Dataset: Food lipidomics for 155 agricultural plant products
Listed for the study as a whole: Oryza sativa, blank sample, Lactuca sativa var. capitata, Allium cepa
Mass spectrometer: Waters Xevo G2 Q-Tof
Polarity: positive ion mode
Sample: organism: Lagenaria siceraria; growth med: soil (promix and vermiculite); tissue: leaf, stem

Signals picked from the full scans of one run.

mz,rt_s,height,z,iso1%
966.5906,272,1.3e3,-,-
879.6520,272,1.2e3,-,-
553.4373,272,1.1e3,1,24
188.9574,272,5.9e2,-,-
147.9327,272,5.4e2,-,-
924.6555,274,1.3e3,-,-
579.5288,274,1.2e3,-,-
840.6133,274,1.0e3,-,-
606.5006,274,4.8e2,-,-
391.2954,274,3.7e2,-,-
708.5534,276,1.5e3,-,-
335.2574,276,1.4e3,-,-
748.6074,276,1.4e3,-,-
714.4997,276,8.2e2,-,-
689.5051,276,6.8e2,-,-
787.4692,278,1.2e3,-,-
147.9298,278,1.0e3,-,-
809.5762,278,9.3e2,-,-
818.6312,278,5.4e2,-,-
786.3321,278,4.8e2,-,-
808.5520,280,7.5e2,-,-
139.1230,280,5.4e2,-,-
968.5460,281,8.3e2,-,-
716.5102,281,8.1e2,-,-
816.5688,282,1.4e3,-,-
114.0923,282,3.5e2,-,-
903.5433,284,9.9e2,-,-
815.6359,284,6.4e2,-,-
936.7259,285,1.5e3,-,-
796.5896,285,1.1e3,-,-
169.1394,285,4.1e2,-,-
686.5653,285,3.7e2,-,-
575.4944,287,6.9e2,-,-
712.4944,287,6.5e2,-,-
427.3739,287,4.4e2,-,-
838.6185,289,1.4e3,-,-
838.6552,289,1.1e3,1,24
149.9309,289,1.1e3,-,-
906.5169,289,6.0e2,-,-
714.5141,289,5.7e2,-,-
